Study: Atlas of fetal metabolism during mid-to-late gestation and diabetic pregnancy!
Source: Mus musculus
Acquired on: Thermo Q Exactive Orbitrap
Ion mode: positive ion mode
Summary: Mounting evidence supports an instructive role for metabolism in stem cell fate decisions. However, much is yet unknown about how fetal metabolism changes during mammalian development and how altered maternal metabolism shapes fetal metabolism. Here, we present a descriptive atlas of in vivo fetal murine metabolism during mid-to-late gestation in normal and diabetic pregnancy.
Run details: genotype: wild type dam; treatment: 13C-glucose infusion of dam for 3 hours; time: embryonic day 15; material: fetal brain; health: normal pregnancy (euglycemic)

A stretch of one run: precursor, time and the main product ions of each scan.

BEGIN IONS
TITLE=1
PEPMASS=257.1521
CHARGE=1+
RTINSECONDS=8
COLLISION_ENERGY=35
212.0950 100
END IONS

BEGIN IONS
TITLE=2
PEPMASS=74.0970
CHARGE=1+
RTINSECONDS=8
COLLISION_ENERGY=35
74.0606 2
74.0971 100
74.1158 2
END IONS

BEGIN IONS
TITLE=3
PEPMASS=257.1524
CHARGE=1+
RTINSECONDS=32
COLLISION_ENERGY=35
194.1370 2
212.0948 100
END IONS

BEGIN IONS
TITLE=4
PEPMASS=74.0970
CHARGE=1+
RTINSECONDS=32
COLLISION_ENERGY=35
74.0606 7
74.0970 100
74.1135 3
END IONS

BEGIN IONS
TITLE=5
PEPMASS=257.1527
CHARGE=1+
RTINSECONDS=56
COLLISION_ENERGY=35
194.1180 3
194.1374 4
212.0950 100
240.1425 3
END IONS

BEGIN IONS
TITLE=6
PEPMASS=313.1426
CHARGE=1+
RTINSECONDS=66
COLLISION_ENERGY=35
91.0301 2
91.0547 100
147.9302 2
149.0232 39
176.1077 3
193.1337 10
194.1181 2
221.1283 2
239.1401 3
END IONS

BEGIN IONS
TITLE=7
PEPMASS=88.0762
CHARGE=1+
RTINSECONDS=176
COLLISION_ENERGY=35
72.0813 100
END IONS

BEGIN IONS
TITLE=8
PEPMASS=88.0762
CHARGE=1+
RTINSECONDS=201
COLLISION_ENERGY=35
52.2241 10
54.1832 11
57.7625 11
61.1120 10
71.2666 11
72.0814 100
END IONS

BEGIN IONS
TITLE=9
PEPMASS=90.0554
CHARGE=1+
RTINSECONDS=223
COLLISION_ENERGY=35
50.8916 9
51.4327 10
55.5576 9
72.0814 100
90.0556 26
END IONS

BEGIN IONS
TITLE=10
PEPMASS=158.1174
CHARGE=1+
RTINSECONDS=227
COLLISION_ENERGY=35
112.0762 1
158.1175 100
END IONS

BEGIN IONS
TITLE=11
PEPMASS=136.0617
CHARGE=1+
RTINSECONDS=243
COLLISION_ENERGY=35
119.0352 1
136.0618 100
END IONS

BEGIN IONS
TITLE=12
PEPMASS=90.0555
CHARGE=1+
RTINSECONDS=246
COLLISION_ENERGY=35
65.9406 9
67.9080 7
72.0814 100
90.0557 11
END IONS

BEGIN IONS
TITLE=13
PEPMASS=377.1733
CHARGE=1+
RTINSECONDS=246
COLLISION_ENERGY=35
212.0950 100
END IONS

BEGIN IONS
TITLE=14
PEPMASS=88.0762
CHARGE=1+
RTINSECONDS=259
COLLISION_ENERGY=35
70.0658 18
88.0762 100
END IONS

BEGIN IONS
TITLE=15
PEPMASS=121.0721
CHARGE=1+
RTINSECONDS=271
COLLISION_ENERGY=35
61.0405 33
62.0438 17
63.0447 33
82.0145 18
100.0249 100
118.0351 99
END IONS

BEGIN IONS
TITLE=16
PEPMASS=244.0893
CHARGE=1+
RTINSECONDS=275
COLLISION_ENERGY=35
68.9093 18
69.9577 19
75.0776 22
112.0503 30
116.0709 31
123.0531 56
141.0480 33
148.1528 28
169.0582 28
198.1127 52
226.1798 28
227.0636 51
231.7578 25
244.0904 100
END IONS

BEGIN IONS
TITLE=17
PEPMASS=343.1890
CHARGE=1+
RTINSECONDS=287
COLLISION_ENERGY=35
90.0919 2
212.0949 100
END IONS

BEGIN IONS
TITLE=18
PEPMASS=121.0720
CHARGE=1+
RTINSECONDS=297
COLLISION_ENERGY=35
68.9632 12
82.0145 14
100.0248 75
118.0353 100
END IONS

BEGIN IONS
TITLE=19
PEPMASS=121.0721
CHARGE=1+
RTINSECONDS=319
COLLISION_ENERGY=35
51.1515 10
53.7049 9
59.2327 9
63.6989 10
82.0146 12
89.7868 10
100.0247 79
103.4911 11
118.0351 100
END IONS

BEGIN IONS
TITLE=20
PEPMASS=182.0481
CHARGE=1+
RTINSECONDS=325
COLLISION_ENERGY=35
54.4139 8
86.0973 15
91.2836 14
110.0715 100
156.0769 79
159.3764 12
END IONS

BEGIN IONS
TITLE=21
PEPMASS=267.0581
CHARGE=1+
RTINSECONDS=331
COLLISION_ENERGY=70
110.0359 13
110.0720 17
137.0459 100
152.0571 29
153.2007 12
END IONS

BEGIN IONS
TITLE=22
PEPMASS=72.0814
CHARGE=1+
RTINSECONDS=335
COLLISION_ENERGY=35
53.0393 2
55.0550 4
56.0503 4
57.0581 28
72.0814 100
END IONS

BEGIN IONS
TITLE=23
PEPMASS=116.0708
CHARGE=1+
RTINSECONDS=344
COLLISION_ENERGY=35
70.0658 100
116.0709 46
END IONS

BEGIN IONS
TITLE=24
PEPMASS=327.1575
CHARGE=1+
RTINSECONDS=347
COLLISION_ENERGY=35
212.0948 100
END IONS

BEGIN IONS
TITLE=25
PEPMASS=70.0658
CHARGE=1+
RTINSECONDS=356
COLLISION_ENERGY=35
68.0502 2
70.0658 100
END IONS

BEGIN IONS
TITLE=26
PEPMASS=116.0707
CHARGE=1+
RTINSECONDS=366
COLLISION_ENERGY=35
70.0658 100
116.0708 46
END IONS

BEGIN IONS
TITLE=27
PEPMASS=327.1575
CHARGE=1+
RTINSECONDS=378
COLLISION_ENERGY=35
212.0948 100
END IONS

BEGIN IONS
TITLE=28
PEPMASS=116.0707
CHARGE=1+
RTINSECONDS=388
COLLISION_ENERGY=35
70.0658 100
116.0709 50
END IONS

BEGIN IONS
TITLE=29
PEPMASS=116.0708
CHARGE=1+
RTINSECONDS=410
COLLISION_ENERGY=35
70.0658 100
116.0708 46
END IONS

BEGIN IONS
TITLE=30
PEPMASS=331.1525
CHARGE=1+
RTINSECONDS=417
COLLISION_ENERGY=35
212.0950 100
END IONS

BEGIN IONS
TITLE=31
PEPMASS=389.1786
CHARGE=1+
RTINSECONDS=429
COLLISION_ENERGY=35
86.0969 3
104.1073 100
124.9999 5
184.0733 7
258.1099 43
END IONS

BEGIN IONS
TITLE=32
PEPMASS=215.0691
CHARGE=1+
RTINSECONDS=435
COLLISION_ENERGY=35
90.0332 2
90.0554 100
126.0220 22
END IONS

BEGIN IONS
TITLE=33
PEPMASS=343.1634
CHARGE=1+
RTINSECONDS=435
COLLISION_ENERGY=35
90.0554 3
132.0768 30
212.0949 100
END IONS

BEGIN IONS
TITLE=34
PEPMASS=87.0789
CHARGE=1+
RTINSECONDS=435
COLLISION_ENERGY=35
58.8151 100
END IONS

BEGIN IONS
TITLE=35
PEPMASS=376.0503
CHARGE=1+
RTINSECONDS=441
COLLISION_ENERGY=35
126.0221 100
END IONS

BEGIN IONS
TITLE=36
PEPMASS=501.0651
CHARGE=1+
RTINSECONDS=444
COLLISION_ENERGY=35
126.0221 100
251.0365 5
END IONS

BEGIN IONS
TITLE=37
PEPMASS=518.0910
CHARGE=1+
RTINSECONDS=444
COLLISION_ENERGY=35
126.0221 100
251.0366 21
END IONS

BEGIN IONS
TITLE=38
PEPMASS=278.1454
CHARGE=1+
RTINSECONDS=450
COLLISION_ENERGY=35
90.0555 10
132.0769 87
163.0614 100
END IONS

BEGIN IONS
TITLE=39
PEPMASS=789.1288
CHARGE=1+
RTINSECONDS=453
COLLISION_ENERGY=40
97.0291 6
136.0185 2
136.0618 100
232.0823 9
348.0700 15
428.0399 4
END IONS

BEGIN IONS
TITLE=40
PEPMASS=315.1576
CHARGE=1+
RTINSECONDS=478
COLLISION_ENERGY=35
86.0969 2
184.0734 41
212.0950 100
END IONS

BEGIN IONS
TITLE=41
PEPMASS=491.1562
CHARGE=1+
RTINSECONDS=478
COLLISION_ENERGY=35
86.0969 5
124.9999 2
184.0733 100
END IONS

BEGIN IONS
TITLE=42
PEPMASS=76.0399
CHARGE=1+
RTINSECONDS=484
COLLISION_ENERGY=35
63.1178 3
76.0400 100
END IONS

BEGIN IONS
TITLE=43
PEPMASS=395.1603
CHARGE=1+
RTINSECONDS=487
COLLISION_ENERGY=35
86.0969 4
184.0733 100
END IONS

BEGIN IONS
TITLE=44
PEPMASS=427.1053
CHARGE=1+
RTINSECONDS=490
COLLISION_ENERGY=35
72.0815 2
86.0970 13
104.1073 3
202.9772 6
244.0402 100
350.0219 11
368.0323 6
END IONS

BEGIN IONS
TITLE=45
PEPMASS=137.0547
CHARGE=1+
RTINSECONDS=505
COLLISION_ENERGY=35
56.9656 100
57.1081 10
68.8826 8
71.2073 8
107.4680 8
111.0556 10
END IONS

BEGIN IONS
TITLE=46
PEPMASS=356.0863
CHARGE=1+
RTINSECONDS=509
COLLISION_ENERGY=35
86.0970 5
125.0000 3
184.0734 100
END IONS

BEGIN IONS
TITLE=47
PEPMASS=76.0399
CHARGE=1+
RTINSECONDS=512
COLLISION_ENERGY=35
58.0660 62
58.4990 21
69.8469 23
70.8467 22
76.0400 100
END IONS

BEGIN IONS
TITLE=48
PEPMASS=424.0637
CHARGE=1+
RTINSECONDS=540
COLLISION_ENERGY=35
142.0264 100
END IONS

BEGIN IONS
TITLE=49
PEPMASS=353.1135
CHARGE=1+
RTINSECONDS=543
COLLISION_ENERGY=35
212.0426 2
212.0950 100
END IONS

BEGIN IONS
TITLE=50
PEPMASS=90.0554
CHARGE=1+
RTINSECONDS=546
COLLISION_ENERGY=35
61.9599 10
72.0814 100
90.0556 19
END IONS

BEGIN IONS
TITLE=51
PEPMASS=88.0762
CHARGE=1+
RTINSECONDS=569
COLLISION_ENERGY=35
50.2197 12
51.8258 13
59.8141 12
72.0816 100
75.9125 15
75.9800 12
END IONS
